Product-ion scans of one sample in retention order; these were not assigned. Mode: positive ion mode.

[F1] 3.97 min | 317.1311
107.0819,23%;109.0986,18%;139.0726,27%;151.1439,23%;167.1397,20%;195.1345,92%;196.1388,32%;249.1145,21%;255.1525,20%;277.1361,100%

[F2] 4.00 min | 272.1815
109.0989,33%;137.0940,25%;139.0722,52%;149.1290,29%;151.1451,45%;167.1395,32%;191.1404,25%;195.1346,100%;196.1371,18%;255.1567,16%

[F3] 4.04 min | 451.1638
154.9458,13%;163.0140,13%;175.0141,41%;227.0462,12%;331.1295,28%;337.0212,100%;338.0275,12%;393.0839,40%;394.0928,17%;395.1004,15%

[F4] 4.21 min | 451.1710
129.1022,16%;133.0625,95%;134.0665,39%;161.1340,16%;295.1950,16%;322.2576,23%;331.2139,23%;414.2928,23%;415.3022,23%;451.1692,100%

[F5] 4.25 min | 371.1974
159.0179,17%;211.0510,14%;215.0819,75%;216.0848,12%;253.1347,20%;255.1171,12%;271.1450,100%;272.1490,17%;353.1880,22%;371.1955,87%

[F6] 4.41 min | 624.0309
477.9879,6%;540.0042,13%;558.0142,4%;622.0286,100%

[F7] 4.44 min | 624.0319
393.9687,4%;477.9867,6%;540.0035,12%;558.0139,5%;622.0281,100%

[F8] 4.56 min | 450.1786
120.0836,24%;133.0639,100%;135.0800,37%;143.0088,24%;149.1978,26%;219.1720,75%;269.1147,23%;270.1246,24%;364.0756,22%;441.7044,26%

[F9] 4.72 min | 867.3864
245.0785,11%;261.1429,11%;334.0089,13%;426.8297,11%;437.1909,100%;438.1909,39%;439.1978,15%;446.1227,10%;453.1845,42%;454.1884,12%

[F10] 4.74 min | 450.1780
105.0694,21%;111.0451,14%;119.0780,17%;133.0636,100%;133.1027,14%;136.0768,15%;207.0305,17%;271.1010,14%;295.1909,20%;336.1960,13%

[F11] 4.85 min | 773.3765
175.0145,9%;231.0772,5%;275.0658,5%;331.1301,100%;332.1329,17%;387.1924,71%;388.1948,15%

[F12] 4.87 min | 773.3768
175.0140,11%;231.0780,6%;275.0681,6%;331.1299,100%;332.1323,17%;387.1923,62%;388.1966,19%

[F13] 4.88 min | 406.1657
175.0153,84%;176.0149,11%;231.0771,10%;275.0656,20%;276.0718,8%;331.1295,100%;332.1313,29%;333.1344,11%;387.1913,14%;388.2000,10%

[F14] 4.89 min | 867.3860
373.8231,4%;437.1919,59%;438.1945,24%;439.1978,6%;451.1710,4%;453.1685,100%;453.2349,6%;454.1771,23%;455.1658,8%;823.9602,4%

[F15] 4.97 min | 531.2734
119.0848,100%;120.0876,10%;133.0645,16%;135.0793,9%;263.1266,8%

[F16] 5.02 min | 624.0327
477.9875,5%;540.0045,12%;622.0286,100%

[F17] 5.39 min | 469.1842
109.0983,5%;133.0615,10%;257.1049,5%;258.1674,6%;281.9891,5%;345.1368,6%;355.1421,6%;358.8378,5%;415.9717,6%;469.1864,100%

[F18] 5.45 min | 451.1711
123.1107,11%;155.9149,10%;209.1596,10%;210.9342,11%;231.0194,11%;269.9305,10%;282.2896,10%;313.2673,18%;317.1210,11%;451.1709,100%

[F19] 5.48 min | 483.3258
104.1064,19%;124.9985,13%;125.0160,5%;184.0723,100%;185.0748,7%;258.1089,5%;299.2545,5%;337.2743,8%;338.2756,5%;483.3201,6%

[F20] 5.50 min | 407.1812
133.0649,10%;184.0736,21%;199.0786,10%;222.1008,9%;240.0990,15%;264.2697,12%;291.1382,10%;319.1977,9%;342.2294,11%;407.1793,100%

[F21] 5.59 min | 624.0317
477.9874,5%;540.0048,11%;558.0138,4%;622.0287,100%

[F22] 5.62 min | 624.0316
477.9876,5%;540.0043,12%;622.0285,100%

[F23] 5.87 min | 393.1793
100.9912,5%;167.9743,5%;184.0684,11%;274.9339,5%;279.9899,6%;287.1227,5%;293.1733,6%;309.1155,6%;332.1443,5%;393.1789,100%

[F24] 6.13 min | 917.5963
155.0098,11%;266.2827,22%;284.2922,14%;339.2879,78%;340.2911,30%;438.2962,54%;439.3015,19%;462.2950,34%;480.3064,100%;481.3110,27%

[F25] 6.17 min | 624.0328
393.9696,4%;477.9881,6%;540.0051,12%;558.0151,4%;622.0284,100%

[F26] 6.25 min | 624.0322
477.9868,5%;540.0038,12%;622.0285,100%

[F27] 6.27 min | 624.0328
477.9877,6%;540.0041,13%;558.0146,4%;622.0289,100%

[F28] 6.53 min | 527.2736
120.9644,59%;164.0079,42%;184.0742,28%;227.1991,26%;341.3023,17%;342.3085,28%;354.2997,18%;367.2833,100%;368.2861,34%;441.2343,38%

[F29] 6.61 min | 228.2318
100.9593,16%;141.0072,17%;145.9620,14%;160.9135,20%;167.0889,14%;173.0849,15%;188.0833,14%;199.1122,14%;200.1064,14%;228.2329,100%

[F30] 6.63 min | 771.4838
153.0883,3%;184.0696,6%;245.0767,3%;319.1845,3%;339.3000,3%;430.0391,3%;455.2590,4%;477.4722,3%;527.1899,3%;771.4837,100%

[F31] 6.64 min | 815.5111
184.0725,100%;185.0762,7%;815.5085,65%

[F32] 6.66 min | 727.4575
184.0707,4%;185.0884,3%;215.0887,2%;247.2473,2%;379.2851,3%;464.3292,2%;483.2578,2%;622.0160,2%;641.3519,3%;727.4573,100%

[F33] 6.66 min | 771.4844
131.0686,3%;184.0742,7%;249.2141,3%;291.2287,3%;395.7423,2%;421.2385,2%;478.1805,2%;503.2690,2%;606.6298,2%;771.4841,100%

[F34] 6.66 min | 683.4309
109.1048,3%;133.0878,1%;168.0640,2%;184.0727,2%;215.0420,2%;293.2325,1%;305.1061,1%;331.1706,2%;476.7992,1%;683.4320,100%

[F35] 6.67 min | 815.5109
184.0726,100%;185.0755,4%;419.1793,9%;815.5096,94%

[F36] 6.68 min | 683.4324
184.0714,3%;292.2396,1%;331.1923,1%;347.1635,1%;372.2089,2%;403.0598,1%;438.2314,1%;608.3860,1%;622.0358,1%;683.4331,100%

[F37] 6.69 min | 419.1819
107.0505,5%;112.0508,7%;125.0059,5%;155.0689,5%;202.0344,5%;251.0461,5%;285.1064,14%;293.1292,5%;333.1616,5%;419.1805,100%

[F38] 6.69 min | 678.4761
133.0849,37%;147.0800,28%;177.1110,40%;184.0723,53%;247.2048,75%;289.2526,21%;291.2294,100%;661.4520,21%;662.4493,20%;678.4754,25%

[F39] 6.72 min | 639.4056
155.0692,1%;184.0711,2%;192.1479,1%;199.0954,2%;287.1486,1%;391.1944,1%;415.4571,1%;416.1989,1%;637.0067,2%;639.4058,100%

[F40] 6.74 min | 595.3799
170.0906,2%;184.0767,1%;186.0844,2%;199.0964,1%;200.0986,1%;243.1246,1%;328.1931,1%;405.1628,1%;509.2686,2%;595.3806,100%

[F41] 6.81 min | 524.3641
104.1049,16%;124.9976,5%;184.0710,100%;185.0737,6%;258.1056,4%;341.3001,5%;524.3630,11%

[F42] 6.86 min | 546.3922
121.0616,44%;133.0830,40%;147.0767,39%;165.0880,89%;177.1086,55%;209.1133,29%;247.2014,100%;291.2278,90%;403.2270,33%;487.2739,30%

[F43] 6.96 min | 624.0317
477.9872,6%;540.0038,12%;558.0135,4%;622.0283,100%

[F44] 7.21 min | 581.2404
147.1146,20%;163.1101,12%;239.0478,15%;295.1080,13%;346.1721,17%;393.0851,98%;394.0869,27%;525.1749,46%;526.1783,17%;581.2412,100%

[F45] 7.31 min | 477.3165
130.9693,7%;186.0876,12%;213.1311,9%;243.0301,7%;243.1138,7%;256.8180,8%;282.1493,7%;337.1566,10%;337.1786,10%;477.3186,100%

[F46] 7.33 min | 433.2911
136.0730,8%;154.0243,6%;155.1036,6%;184.0725,12%;184.8884,9%;373.2316,6%;391.1756,8%;409.1926,17%;417.2377,6%;433.2913,100%

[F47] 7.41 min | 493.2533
104.1072,11%;136.9275,10%;171.0640,10%;184.0714,18%;197.9889,10%;222.9961,10%;240.8966,11%;337.0820,13%;478.3341,15%;493.2521,100%

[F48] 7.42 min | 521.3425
129.1015,11%;142.0569,11%;184.0693,16%;203.1065,10%;214.9632,10%;243.1230,10%;284.9777,11%;375.9397,10%;441.1988,11%;521.3445,100%

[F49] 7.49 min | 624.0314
477.9880,6%;540.0043,11%;558.0156,5%;622.0285,100%

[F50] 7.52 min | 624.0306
477.9882,6%;540.0044,12%;558.0156,5%;622.0287,100%

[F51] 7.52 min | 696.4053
125.0953,24%;171.1008,46%;184.0720,50%;227.1275,35%;245.1360,22%;258.1240,13%;267.2700,13%;341.3046,17%;511.3967,100%;512.3972,48%

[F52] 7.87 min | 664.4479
96.0854,8%;124.0909,8%;128.8771,8%;184.0711,100%;185.0744,19%;341.2969,10%;421.1454,11%;481.3832,22%;622.0241,16%;664.4438,8%

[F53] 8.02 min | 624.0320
477.9874,5%;540.0039,13%;558.0139,4%;622.0286,100%

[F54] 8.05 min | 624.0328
477.9876,5%;540.0048,13%;622.0285,100%

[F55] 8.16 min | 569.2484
123.0400,10%;184.0733,15%;212.0701,9%;225.1265,9%;263.1220,14%;309.1781,13%;365.2520,16%;435.1726,19%;556.9212,11%;569.2473,100%

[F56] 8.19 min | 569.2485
253.1185,14%;281.1916,14%;309.1843,50%;310.1834,14%;365.2462,100%;366.2496,28%;421.3036,16%;438.2041,17%;494.2629,15%;569.2501,85%

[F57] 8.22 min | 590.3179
150.1071,7%;177.0482,7%;184.0741,13%;255.0910,7%;333.2794,10%;352.6811,9%;363.1731,15%;461.0064,7%;533.2448,7%;590.3173,100%

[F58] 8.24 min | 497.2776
184.0726,19%;227.8667,9%;285.2729,9%;293.1560,11%;301.9370,11%;330.1328,12%;339.2092,10%;348.0451,10%;441.2144,26%;497.2773,100%

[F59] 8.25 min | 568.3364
215.0673,26%;219.1697,18%;253.1205,16%;309.1841,32%;337.2544,19%;365.2446,100%;366.2505,27%;421.3091,25%;466.2657,21%;495.2736,18%

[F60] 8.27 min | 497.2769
102.0527,15%;151.1293,14%;154.0143,17%;176.0341,17%;181.0245,14%;184.0732,14%;283.1650,14%;441.2168,44%;442.2189,30%;497.2776,100%

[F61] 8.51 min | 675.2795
184.0726,49%;289.0915,6%;409.1743,14%;410.1832,4%;413.3160,4%;419.4244,4%;426.8272,4%;471.1262,5%;500.3250,4%;675.2791,100%

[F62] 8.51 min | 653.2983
181.0265,34%;229.0624,33%;313.1182,43%;337.3049,48%;367.1678,23%;369.1816,100%;370.1860,29%;597.2350,87%;598.2288,32%;653.2983,76%

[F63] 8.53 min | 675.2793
184.0718,40%;205.0145,5%;289.0940,8%;321.2365,7%;338.3091,6%;409.1733,14%;410.1636,6%;471.1290,5%;673.3219,5%;675.2802,100%

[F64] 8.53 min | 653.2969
175.0147,22%;313.1236,34%;337.3050,25%;367.1705,26%;369.1818,70%;370.1818,26%;541.1743,40%;597.2374,100%;598.2383,24%;653.2985,71%

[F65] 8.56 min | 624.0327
477.9873,5%;540.0050,13%;558.0151,4%;622.0285,100%

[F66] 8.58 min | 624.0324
477.9883,5%;540.0046,13%;558.0139,4%;622.0283,100%

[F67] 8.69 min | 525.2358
104.1072,8%;125.0213,7%;184.0716,8%;187.1384,7%;257.0091,7%;263.2124,7%;289.1301,7%;341.3005,10%;391.1636,16%;525.2334,100%

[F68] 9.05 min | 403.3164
115.9621,18%;117.9595,29%;120.8974,15%;171.1436,20%;185.9953,17%;198.0392,13%;232.1203,14%;264.2699,19%;351.9685,14%;403.3157,100%

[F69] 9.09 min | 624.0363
477.9904,5%;540.0068,13%;622.0322,100%

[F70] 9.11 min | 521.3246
149.0990,2%;184.0736,4%;195.1445,2%;381.2171,3%;421.2360,2%;436.2579,4%;446.3979,2%;465.2579,3%;519.4077,4%;521.3253,100%

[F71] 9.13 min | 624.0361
477.9906,5%;540.0081,13%;558.0173,5%;622.0319,100%

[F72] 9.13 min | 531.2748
107.0844,27%;111.0467,13%;119.0846,100%;120.0101,14%;120.0905,13%;133.0654,22%;263.1277,23%;296.9408,12%;475.3701,12%;529.4076,28%

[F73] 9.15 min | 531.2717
105.0707,12%;119.0861,100%;133.0659,21%;135.0821,12%;137.0623,13%;263.1328,17%;264.1274,14%;383.0178,14%;417.3102,13%;529.4055,39%

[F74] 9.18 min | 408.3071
124.9980,21%;164.1104,8%;184.0726,100%;185.0773,11%;231.9173,5%;247.1376,4%;250.1772,14%;264.2666,62%;265.2712,16%;266.1710,6%

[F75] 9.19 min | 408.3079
125.0008,14%;135.1169,5%;165.1059,6%;178.1212,8%;184.0721,100%;250.1801,11%;262.2522,5%;264.2669,59%;265.2695,16%;266.2744,5%

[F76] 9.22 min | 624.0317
393.9701,4%;477.9886,6%;540.0038,15%;558.0143,5%;622.0284,100%

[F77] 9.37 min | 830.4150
104.1072,11%;184.0733,100%;284.0791,11%;370.7318,12%;592.2804,11%;593.5408,11%;617.9719,12%;647.5797,14%;689.6432,11%;830.4214,19%

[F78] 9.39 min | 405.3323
109.0989,7%;124.9983,21%;135.1145,6%;167.0656,4%;184.0724,100%;250.1750,5%;264.2688,52%;265.2681,11%;403.3174,5%;405.3329,15%

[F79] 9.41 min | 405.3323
116.9694,5%;125.0001,16%;166.0574,9%;184.0727,100%;185.0746,10%;185.1316,5%;264.2666,84%;265.2710,13%;339.2218,6%;357.2240,5%

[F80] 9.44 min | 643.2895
115.9631,6%;156.9914,6%;184.0706,8%;192.9240,6%;195.9174,18%;236.9484,8%;325.1892,5%;454.3106,7%;519.9849,5%;643.2900,100%

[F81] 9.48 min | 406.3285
98.9831,5%;124.9980,14%;184.0728,100%;184.9909,5%;185.0803,5%;264.2686,64%;265.2705,12%;360.3225,7%

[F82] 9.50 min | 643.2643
115.9600,6%;184.0645,6%;192.9195,4%;201.0945,4%;215.0484,4%;236.9428,4%;254.1681,4%;301.1277,4%;375.1547,6%;643.2662,100%

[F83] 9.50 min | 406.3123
124.9935,9%;166.0547,5%;184.0652,100%;185.0666,9%;264.2573,56%;265.2596,17%;266.2622,5%;360.3081,10%;406.3149,8%

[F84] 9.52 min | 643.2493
109.0996,3%;161.1226,3%;213.9177,2%;264.2506,3%;321.0595,2%;375.1460,2%;622.2784,2%;623.2650,5%;641.2266,2%;643.2491,100%

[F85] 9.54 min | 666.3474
124.9944,15%;184.0665,20%;264.2614,14%;495.9933,11%;565.2338,14%;621.2908,100%;622.0126,79%;622.0879,14%;622.2932,41%;623.2933,16%

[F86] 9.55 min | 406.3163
124.9937,13%;166.0608,5%;184.0671,100%;185.0706,10%;264.2595,65%;265.2635,19%;360.3079,4%

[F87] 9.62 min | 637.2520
147.1036,16%;336.9952,39%;337.9977,9%;393.0534,39%;469.0778,10%;525.1378,44%;526.1387,10%;581.1936,100%;582.1968,36%;637.2520,29%

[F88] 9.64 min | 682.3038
393.0525,36%;394.0528,20%;525.1353,26%;526.1374,24%;581.1947,59%;582.1983,100%;583.1979,26%;637.2505,39%;638.2527,55%;639.2583,20%

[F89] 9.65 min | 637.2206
147.0970,7%;239.0140,6%;336.9786,36%;393.0336,43%;469.0541,8%;525.1094,40%;526.1114,10%;581.1652,100%;582.1678,30%;637.2200,29%

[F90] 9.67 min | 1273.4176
581.1572,31%;582.1608,13%;637.2132,100%;638.2156,36%;639.2171,8%

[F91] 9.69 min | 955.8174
393.0284,6%;525.1029,11%;581.1580,65%;582.1607,18%;583.1630,4%;637.2128,100%;638.2156,38%;639.2186,8%

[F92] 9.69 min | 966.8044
525.1022,9%;581.1570,64%;582.1613,18%;583.1605,5%;637.2116,97%;638.2140,41%;639.2192,7%;659.1904,100%;660.1931,36%;661.1974,7%

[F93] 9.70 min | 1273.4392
525.1118,5%;581.1677,38%;582.1710,14%;637.2238,100%;638.2266,34%;639.2290,6%

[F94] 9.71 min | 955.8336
336.9799,5%;393.0352,7%;525.1122,13%;526.1155,4%;581.1669,70%;582.1702,29%;583.1745,5%;637.2223,100%;638.2258,33%;639.2278,8%

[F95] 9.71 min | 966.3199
393.0344,11%;525.1101,17%;526.1171,9%;581.1677,77%;582.1702,18%;637.2224,79%;638.2255,46%;639.2231,14%;659.2010,100%;660.2031,37%

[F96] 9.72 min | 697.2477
393.0350,6%;525.1106,7%;581.1666,27%;582.1688,8%;637.2211,16%;638.2259,6%;659.2015,100%;660.2026,24%

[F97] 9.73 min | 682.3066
336.9951,20%;393.0585,28%;394.0616,16%;525.1364,46%;581.1942,60%;582.1959,100%;583.2069,19%;637.2513,27%;638.2574,28%;639.2609,20%

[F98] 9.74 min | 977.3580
102.0306,14%;184.0581,28%;337.0672,21%;378.0134,13%;581.1857,16%;637.2621,29%;659.2314,100%;659.3931,19%;660.2333,57%;689.5869,18%

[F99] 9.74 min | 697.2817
147.1036,5%;393.0504,6%;525.1340,6%;581.1942,23%;581.5264,5%;582.1953,7%;637.2488,13%;638.2550,8%;659.2349,100%;660.2363,34%

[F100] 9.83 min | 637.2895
147.1111,28%;225.0249,27%;239.0436,28%;337.0143,69%;525.1645,32%;526.1776,28%;579.2065,27%;581.2304,100%;582.2317,47%;637.2897,60%

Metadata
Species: Homo sapiens
Instrument: maXis
Preparation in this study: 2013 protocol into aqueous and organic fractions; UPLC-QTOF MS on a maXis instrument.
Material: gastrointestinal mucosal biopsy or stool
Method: organic extract, maXis
Project: Human dataset
